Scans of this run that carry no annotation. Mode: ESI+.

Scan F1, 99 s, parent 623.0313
(125.9924 4)
(269.9393 7)
(287.9484 6)
(289.9442 7)
(290.9259 6)
(291.9359 4)
(309.9515 4)
(329.9602 4)
(331.9518 14)
(351.9582 10)
(352.9468 4)
(353.9498 6)
(373.9653 5)
(393.9699 25)
(395.9695 6)
(413.9783 21)
(415.9744 15)
(455.9891 24)
(457.9837 9)
(475.9918 25)
(476.9976 4)
(477.9880 45)
(478.9867 5)
(540.0057 100)
(541.0109 13)
(558.0174 34)
(559.0235 5)
(623.0309 94)

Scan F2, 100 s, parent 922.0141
(159.0724 3)
(622.0375 7)
(677.9768 3)
(922.0095 100)

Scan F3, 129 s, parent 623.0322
(245.9369 3)
(269.9403 3)
(289.9410 6)
(290.9319 4)
(291.9391 4)
(329.9560 4)
(331.9523 10)
(333.9479 3)
(351.9566 6)
(353.9580 7)
(373.9587 3)
(393.9706 24)
(395.9643 3)
(411.9828 3)
(413.9760 14)
(415.9749 13)
(416.9497 4)
(455.9852 17)
(457.9836 6)
(475.9944 24)
(477.9899 38)
(478.9882 6)
(540.0063 100)
(541.0068 10)
(558.0162 34)
(623.0321 85)

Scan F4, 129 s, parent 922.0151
(198.0532 3)
(641.0758 3)
(664.9056 3)
(922.0114 100)

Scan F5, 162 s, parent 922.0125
(146.0532 2)
(181.1036 2)
(301.0118 3)
(301.0765 41)
(301.1454 3)
(302.0737 9)
(303.0664 3)
(339.1123 2)
(454.9351 3)
(490.0805 2)
(643.9996 3)
(922.0177 100)

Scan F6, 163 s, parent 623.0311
(204.9738 4)
(269.9368 4)
(287.9486 6)
(289.9452 7)
(290.9285 5)
(291.9396 5)
(309.9522 4)
(311.9423 4)
(329.9570 4)
(331.9526 13)
(351.9618 12)
(352.9452 5)
(353.9546 4)
(373.9614 4)
(393.9725 28)
(395.9689 6)
(411.9837 4)
(413.9766 15)
(415.9723 15)
(455.9865 23)
(457.9854 7)
(475.9950 22)
(477.9876 41)
(478.9840 5)
(540.0057 100)
(541.0087 13)
(558.0155 35)
(623.0316 85)

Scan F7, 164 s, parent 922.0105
(300.9742 4)
(301.0742 39)
(302.0760 4)
(644.0179 4)
(744.0666 3)
(789.9291 4)
(922.0182 100)

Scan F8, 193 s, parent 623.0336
(125.9933 6)
(274.9323 4)
(287.9505 5)
(289.9408 6)
(290.9260 5)
(291.9378 5)
(309.9500 4)
(329.9583 5)
(331.9524 13)
(333.9521 5)
(351.9616 10)
(352.9409 4)
(353.9595 7)
(373.9620 5)
(393.9707 25)
(395.9652 4)
(413.9742 16)
(415.9691 12)
(416.9660 4)
(455.9879 22)
(457.9810 7)
(475.9925 27)
(477.9893 40)
(478.9921 5)
(540.0060 100)
(541.0092 13)
(558.0175 32)
(623.0327 94)

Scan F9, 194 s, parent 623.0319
(269.9373 5)
(287.9435 5)
(289.9422 8)
(291.9389 4)
(331.9527 12)
(333.9502 4)
(351.9611 10)
(352.9468 5)
(353.9543 8)
(354.9468 4)
(393.9715 22)
(395.9679 4)
(413.9757 15)
(415.9704 14)
(455.9862 19)
(457.9829 7)
(475.9927 24)
(477.9890 40)
(478.9838 5)
(493.9983 4)
(540.0049 100)
(541.0099 14)
(558.0162 36)
(559.0285 4)
(623.0316 96)

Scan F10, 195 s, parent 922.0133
(301.0694 5)
(677.9500 4)
(691.5838 3)
(922.0154 100)

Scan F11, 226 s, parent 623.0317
(247.9321 4)
(287.9411 4)
(289.9455 7)
(290.9272 4)
(309.9578 4)
(311.9490 4)
(329.9605 4)
(331.9498 10)
(351.9541 9)
(352.9409 4)
(353.9518 4)
(373.9651 5)
(393.9681 24)
(395.9691 5)
(413.9748 13)
(414.9660 5)
(415.9729 13)
(416.9589 4)
(455.9874 21)
(457.9848 6)
(475.9906 25)
(477.9890 35)
(478.9886 6)
(540.0058 100)
(541.0052 14)
(558.0158 32)
(559.0209 5)
(623.0305 94)

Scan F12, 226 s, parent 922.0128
(293.0952 5)
(372.1633 6)
(922.0223 100)

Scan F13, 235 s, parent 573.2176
(171.0427 4)
(184.9271 5)
(215.1361 5)
(261.1119 5)
(377.1804 4)
(379.1847 6)
(437.3014 4)
(455.2188 5)
(455.3138 49)
(456.2624 8)
(456.3164 24)
(457.2977 4)
(457.3233 5)
(473.2013 6)
(473.2398 9)
(473.3220 100)
(474.3232 33)
(475.3356 6)
(491.2588 7)
(491.3295 59)
(492.3405 25)

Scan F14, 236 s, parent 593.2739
(129.0957 6)
(142.9384 38)
(151.0068 6)
(188.9600 6)
(204.9483 6)
(475.2720 6)
(593.2672 100)

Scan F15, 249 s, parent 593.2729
(117.0781 2)
(142.9393 13)
(175.1579 2)
(220.1721 2)
(358.8915 2)
(491.3416 3)
(493.3451 2)
(593.2718 100)

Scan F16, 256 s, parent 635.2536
(257.1959 4)
(271.2283 4)
(274.1250 3)
(364.2753 4)
(381.3149 3)
(400.2125 3)
(401.3281 4)
(421.2339 3)
(421.3053 39)
(422.3015 9)
(423.2592 3)
(439.1198 3)
(439.1904 4)
(439.3168 100)
(440.2401 4)
(440.3192 27)
(441.3266 5)
(457.2519 10)
(457.3231 66)
(458.3309 27)
(460.3145 4)
(461.3244 5)
(473.3112 4)
(475.2749 4)
(475.3372 12)
(476.2432 3)
(519.2548 9)
(554.3764 4)

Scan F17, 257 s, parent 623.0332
(269.9363 4)
(287.9483 4)
(289.9443 8)
(290.9224 6)
(291.9377 4)
(329.9595 4)
(331.9531 14)
(333.9486 4)
(349.9663 4)
(351.9570 11)
(352.9462 4)
(353.9556 6)
(373.9650 4)
(393.9680 25)
(395.9681 4)
(413.9752 14)
(414.9670 4)
(415.9733 15)
(455.9859 19)
(457.9775 5)
(475.9920 25)
(477.9907 42)
(478.9781 6)
(540.0069 96)
(541.0085 12)
(558.0150 34)
(559.0182 4)
(623.0304 100)

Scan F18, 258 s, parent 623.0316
(125.9921 5)
(269.9347 6)
(287.9472 4)
(289.9413 6)
(290.9297 4)
(291.9361 4)
(311.9494 4)
(331.9541 13)
(333.9521 4)
(351.9569 8)
(353.9619 6)
(373.9597 4)
(391.9805 4)
(393.9699 21)
(395.9633 6)
(413.9721 12)
(415.9712 18)
(455.9889 19)
(457.9833 5)
(475.9931 23)
(477.9878 36)
(478.9914 4)
(540.0070 100)
(541.0087 14)
(558.0175 33)
(559.0212 4)
(623.0327 100)

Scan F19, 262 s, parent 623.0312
(125.9928 5)
(269.9373 5)
(287.9469 4)
(289.9424 6)
(290.9271 5)
(329.9566 4)
(331.9530 12)
(333.9494 4)
(351.9584 9)
(353.9555 5)
(373.9626 4)
(393.9694 23)
(395.9659 5)
(413.9738 13)
(415.9710 15)
(455.9868 20)
(457.9842 7)
(475.9919 23)
(477.9881 40)
(478.9854 4)
(540.0057 99)
(541.0090 13)
(558.0185 34)
(559.0231 4)
(623.0323 100)

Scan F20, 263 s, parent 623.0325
(125.9924 4)
(269.9390 5)
(287.9469 4)
(289.9431 8)
(290.9284 5)
(291.9368 4)
(329.9595 4)
(331.9531 13)
(333.9469 4)
(351.9587 8)
(353.9577 5)
(373.9620 4)
(393.9698 23)
(395.9660 5)
(413.9753 14)
(415.9719 14)
(455.9854 20)
(457.9858 7)
(475.9945 24)
(477.9894 38)
(478.9850 5)
(540.0060 100)
(541.0076 13)
(558.0169 35)
(559.0182 4)
(623.0312 98)

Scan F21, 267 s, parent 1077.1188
(381.3148 7)
(399.3233 12)
(417.2789 4)
(417.3324 29)
(418.3366 9)
(435.3532 6)
(439.3092 6)
(457.3246 7)
(461.2701 4)
(475.3359 4)
(476.3361 3)
(479.2806 10)
(497.2911 100)
(498.2113 3)
(498.2933 21)
(499.2911 8)
(515.3016 12)
(533.3152 28)
(534.3224 7)
(537.2827 6)
(550.3351 4)
(555.2991 38)
(556.2947 12)
(557.2964 4)
(1007.6542 6)

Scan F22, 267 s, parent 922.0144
(303.1324 2)
(375.1765 4)
(399.3278 3)
(545.9644 3)
(678.0001 6)
(790.0021 3)
(807.9088 2)
(830.7709 2)
(922.0153 100)

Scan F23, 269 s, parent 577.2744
(142.9393 30)
(143.1025 1)
(144.9334 1)
(160.9538 3)
(161.1291 1)
(251.1709 2)
(363.3248 2)
(381.3146 2)
(399.3032 2)
(439.2733 1)
(440.3285 2)
(457.3142 2)
(475.3361 2)
(559.2611 1)
(574.2565 2)
(575.2568 2)
(577.2808 100)

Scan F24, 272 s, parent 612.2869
(109.1091 5)
(161.1358 7)
(175.1116 5)
(381.3140 5)
(397.2935 12)
(415.3158 7)
(439.3055 6)
(473.2949 9)
(491.3118 10)
(535.2426 12)
(553.2542 22)
(554.2485 10)
(555.2497 5)
(571.2598 99)
(571.3841 5)
(572.2601 28)
(573.2036 5)
(573.2672 15)
(577.2817 4)
(589.2701 100)
(590.1830 5)
(590.2623 25)
(591.2674 13)
(607.1771 5)
(607.2792 67)
(608.2806 18)
(609.2865 13)
(612.2823 8)

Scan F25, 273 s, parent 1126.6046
(399.3241 4)
(417.3275 6)
(439.3163 5)
(457.2993 7)
(457.3333 8)
(475.3365 9)
(476.3405 5)
(497.3112 5)
(537.2905 4)
(538.2999 4)
(539.2374 6)
(555.2553 5)
(555.3007 16)
(556.2637 5)
(559.2639 13)
(577.1674 7)
(577.2830 100)
(578.2794 42)
(579.1622 5)
(579.2850 8)
(1007.5649 4)
(1011.6031 4)
(1029.6154 8)
(1029.6541 13)
(1030.6479 7)
(1031.5591 4)
(1031.6326 6)
(1109.5958 4)

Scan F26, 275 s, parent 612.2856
(109.1037 9)
(177.1076 10)
(185.1384 6)
(219.1784 7)
(229.1647 6)
(287.1212 6)
(321.2332 6)
(474.2901 9)
(535.2452 7)
(553.1973 9)
(553.2558 26)
(554.2422 13)
(569.2382 7)
(571.1269 8)
(571.1646 13)
(571.2598 100)
(572.2054 9)
(572.2558 40)
(573.2769 12)
(589.1636 9)
(589.2751 79)
(590.0846 6)
(590.2728 28)
(591.2763 13)
(594.1823 6)
(594.2900 6)
(607.2845 34)
(608.2846 11)

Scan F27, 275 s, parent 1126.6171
(399.1996 5)
(417.3427 9)
(439.3220 7)
(440.3237 5)
(457.3207 7)
(475.3331 7)
(476.3402 8)
(479.2850 5)
(497.2907 11)
(499.3167 7)
(537.2874 5)
(555.2940 9)
(556.3018 5)
(557.3055 5)
(559.1941 6)
(559.2672 14)
(560.2813 7)
(575.2609 16)
(577.2823 100)
(578.1947 9)
(578.2869 28)
(579.2759 12)
(1013.6075 5)
(1027.6249 6)
(1029.6432 6)
(1030.6504 11)
(1031.5464 5)
(1109.5548 5)

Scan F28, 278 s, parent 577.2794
(142.9371 38)
(144.9390 2)
(160.9563 3)
(225.1526 1)
(349.1730 1)
(351.2983 2)
(381.3230 2)
(457.3254 2)
(461.2875 2)
(462.2899 2)
(479.3229 2)
(480.3181 2)
(575.2040 2)
(575.2628 11)
(577.2774 100)

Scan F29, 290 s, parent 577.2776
(142.9389 33)
(160.9574 5)
(206.9744 5)
(228.1241 6)
(312.1411 4)
(339.2218 5)
(427.3000 4)
(575.0985 6)
(575.2052 11)
(575.2599 42)
(577.2766 100)

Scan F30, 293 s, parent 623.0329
(269.9373 5)
(289.9438 8)
(290.9291 4)
(291.9388 5)
(309.9536 4)
(329.9526 5)
(331.9517 9)
(333.9468 6)
(351.9610 9)
(352.9478 6)
(353.9559 6)
(371.9659 4)
(373.9675 6)
(391.9715 5)
(393.9727 25)
(395.9673 5)
(413.9750 17)
(415.9732 17)
(455.9895 17)
(457.9850 6)
(475.9927 23)
(477.9888 39)
(478.9843 7)
(540.0062 100)
(541.0123 12)
(558.0198 37)
(559.0203 6)
(623.0333 89)

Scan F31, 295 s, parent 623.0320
(125.9902 4)
(168.0061 5)
(245.9330 4)
(269.9348 4)
(274.9302 5)
(287.9473 4)
(289.9436 7)
(290.9323 5)
(291.9356 5)
(331.9500 13)
(351.9579 9)
(353.9530 8)
(373.9628 4)
(393.9671 21)
(395.9636 5)
(413.9733 13)
(415.9693 16)
(416.9554 4)
(424.3223 4)
(455.9869 25)
(457.9837 6)
(475.9950 22)
(477.9868 36)
(478.9812 5)
(540.0055 95)
(541.0106 16)
(558.0187 39)
(623.0319 100)

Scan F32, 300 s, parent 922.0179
(337.2062 7)
(507.2210 5)
(543.2783 6)
(577.2757 13)
(643.3132 8)
(915.8851 5)
(922.0203 100)

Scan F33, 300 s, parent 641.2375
(109.1015 5)
(142.9422 10)
(213.1504 6)
(413.2693 7)
(525.2538 11)
(541.2642 7)
(543.1759 12)
(543.2739 100)
(544.1584 5)
(544.2781 46)
(545.2666 16)
(555.2653 7)
(559.2361 5)
(561.2791 29)
(562.2944 10)
(573.2825 8)
(601.9700 6)

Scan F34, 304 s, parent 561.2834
(109.0985 6)
(126.0174 5)
(142.9134 7)
(142.9364 52)
(144.9344 5)
(147.1149 7)
(155.0862 6)
(160.9438 7)
(161.1320 8)
(184.0754 19)
(201.1687 10)
(213.1631 5)
(215.1286 7)
(257.2213 6)
(383.3344 13)
(384.3381 6)
(482.3234 6)
(559.2800 12)
(561.2816 100)

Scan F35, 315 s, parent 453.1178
(163.0397 32)
(193.0499 21)
(194.0537 4)
(207.0658 100)
(208.0683 11)
(251.0916 25)
(252.0991 3)
(453.1131 24)

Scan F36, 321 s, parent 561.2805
(142.9380 35)
(144.9314 2)
(160.9436 2)
(561.2816 100)

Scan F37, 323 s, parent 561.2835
(119.0887 1)
(142.9389 31)
(144.9301 1)
(160.9486 1)
(561.2822 100)

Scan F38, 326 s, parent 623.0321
(125.9904 5)
(269.9370 5)
(287.9457 7)
(289.9404 8)
(290.9286 5)
(291.9352 4)
(309.9496 4)
(311.9486 5)
(331.9521 17)
(333.9496 4)
(351.9588 10)
(353.9529 6)
(373.9621 4)
(393.9706 29)
(395.9650 6)
(413.9720 18)
(415.9693 13)
(416.9659 4)
(455.9849 16)
(457.9825 6)
(475.9957 24)
(477.9892 42)
(478.9760 5)
(540.0049 100)
(541.0113 16)
(558.0186 35)
(559.0182 4)
(623.0326 98)

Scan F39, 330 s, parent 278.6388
(104.1114 33)
(105.1132 5)
(112.9960 10)
(125.0001 20)
(131.0016 8)
(136.9255 6)
(138.0710 5)
(149.0169 17)
(162.9525 4)
(163.0141 5)
(167.0261 16)
(184.0733 100)
(185.0766 7)
(190.9630 7)
(191.0873 5)
(198.9722 8)
(210.9634 8)
(216.9760 38)
(224.1026 5)
(228.9757 22)
(233.1343 8)
(240.0981 22)
(241.1028 4)
(244.0253 6)
(246.9842 14)
(258.0233 7)
(264.0663 4)
(276.0461 4)

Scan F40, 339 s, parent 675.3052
(133.1061 5)
(134.9997 8)
(190.0885 20)
(205.0889 16)
(238.1203 5)
(240.0896 6)
(257.0880 6)
(271.1120 9)
(286.1282 5)
(289.1258 6)
(299.1377 100)
(300.1443 17)
(301.1290 7)
(315.1313 6)
(316.1392 5)
(317.1082 5)
(319.1121 5)
(327.1272 10)
(328.1349 7)
(357.1696 6)
(359.1634 6)
(383.1452 5)
(427.1366 9)
(439.1566 6)
(469.1846 10)
(471.2167 9)
(491.3126 6)

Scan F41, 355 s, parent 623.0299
(204.9732 5)
(212.9153 4)
(269.9388 8)
(287.9490 8)
(289.9402 9)
(290.9271 6)
(291.9371 4)
(292.9203 5)
(309.9515 5)
(311.9469 4)
(331.9549 16)
(351.9558 7)
(353.9619 5)
(391.9771 5)
(393.9705 30)
(395.9573 4)
(413.9745 16)
(415.9740 15)
(455.9872 22)
(457.9854 5)
(475.9972 25)
(477.9879 42)
(478.9898 6)
(540.0077 100)
(541.0098 8)
(558.0182 40)
(559.0222 7)
(623.0328 98)

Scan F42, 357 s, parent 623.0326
(267.9390 4)
(269.9357 4)
(274.9275 4)
(287.9537 5)
(289.9386 6)
(290.9249 6)
(311.9514 5)
(329.9570 5)
(331.9572 11)
(333.9557 4)
(351.9566 8)
(353.9547 5)
(393.9731 22)
(413.9797 14)
(414.9641 5)
(415.9690 14)
(455.9876 12)
(456.9904 4)
(457.9798 6)
(475.9886 20)
(477.9879 39)
(478.9736 5)
(494.0051 4)
(540.0065 100)
(541.0090 11)
(558.0190 35)
(559.0278 4)
(623.0335 81)

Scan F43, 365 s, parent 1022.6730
(104.1087 18)
(184.0724 36)
(407.3236 17)
(408.3266 5)
(425.3376 13)
(443.3495 7)
(465.2984 4)
(466.3010 4)
(504.3433 9)
(505.3001 18)
(506.2981 9)
(522.3533 100)
(523.2364 4)
(523.3583 30)
(524.3083 4)
(524.3656 9)
(544.3463 6)
(545.2894 3)

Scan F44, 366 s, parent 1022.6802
(104.1052 21)
(184.0753 20)
(339.2950 8)
(407.3211 20)
(408.3222 12)
(425.3408 22)
(426.2899 4)
(426.3231 3)
(426.3487 7)
(443.3505 14)
(444.3504 5)
(465.2953 7)
(466.3022 7)
(487.2632 4)
(505.2921 32)
(506.2815 8)
(507.2796 6)
(518.3271 4)
(522.3530 100)
(523.2479 3)
(523.3055 19)
(523.3575 37)
(524.2922 8)
(524.3605 10)
(525.3031 5)
(544.3334 6)
(545.2731 6)

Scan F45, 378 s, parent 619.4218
(125.9933 6)
(269.9365 4)
(287.9527 4)
(289.9416 9)
(290.9246 6)
(291.9299 3)
(309.9626 4)
(311.9416 4)
(331.9519 9)
(349.9514 4)
(351.9563 9)
(353.9560 4)
(371.9720 5)
(373.9576 8)
(393.9699 24)
(411.9621 3)
(413.9767 13)
(414.9741 3)
(415.9736 12)
(416.9546 5)
(455.9876 15)
(457.9804 7)
(475.9950 26)
(477.9887 33)
(520.0040 5)
(540.0056 100)
(541.0080 7)
(558.0195 33)

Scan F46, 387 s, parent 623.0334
(184.0717 7)
(269.9322 6)
(274.9332 6)
(289.9429 8)
(291.9369 6)
(329.9592 6)
(331.9545 26)
(333.9435 7)
(349.9670 5)
(351.9614 11)
(352.9412 6)
(353.9572 10)
(373.9655 6)
(391.9793 7)
(393.9702 30)
(395.9438 5)
(395.9709 6)
(413.9776 19)
(415.9641 14)
(455.9887 28)
(457.9754 8)
(475.9934 22)
(477.9905 33)
(478.9892 6)
(540.0026 100)
(541.0156 13)
(558.0159 36)
(623.0318 89)

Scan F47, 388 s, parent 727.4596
(135.0015 6)
(184.0746 22)
(212.0972 4)
(213.9654 4)
(339.2911 5)
(392.8638 4)
(414.2483 4)
(487.2708 5)
(546.3097 4)
(548.6506 4)
(727.4667 100)

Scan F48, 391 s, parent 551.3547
(104.0776 3)
(104.1038 15)
(135.0023 4)
(161.9806 3)
(184.0318 5)
(184.0723 100)
(185.0763 9)
(207.9971 4)
(258.0960 4)
(341.3041 5)
(342.3032 4)
(367.3281 4)
(461.2662 6)
(551.3568 44)

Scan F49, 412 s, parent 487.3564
(135.0011 5)
(487.3591 100)

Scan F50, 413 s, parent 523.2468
(98.9805 6)
(104.1099 14)
(105.1122 4)
(142.9378 10)
(148.9945 5)
(163.0104 5)
(184.0720 100)
(185.0751 6)
(308.2829 4)
(337.1871 4)
(341.3115 7)
(371.2187 4)

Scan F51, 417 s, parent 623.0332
(269.9382 5)
(287.9481 5)
(289.9465 8)
(291.9381 7)
(311.9462 5)
(329.9637 4)
(331.9508 12)
(332.9511 4)
(351.9556 9)
(353.9568 7)
(354.9472 6)
(373.9474 5)
(391.9620 4)
(393.9703 17)
(395.9540 5)
(413.9748 14)
(415.9733 17)
(416.9579 5)
(455.9868 30)
(457.9854 10)
(475.9967 29)
(477.9870 43)
(495.9900 5)
(540.0065 99)
(541.0171 12)
(558.0119 36)
(559.0142 5)
(623.0311 100)

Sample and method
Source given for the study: animalia
Acquired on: maXis
Preparation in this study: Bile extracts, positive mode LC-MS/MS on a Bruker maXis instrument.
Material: bile
Method: positive mode LC-MS/MS, maXis
Data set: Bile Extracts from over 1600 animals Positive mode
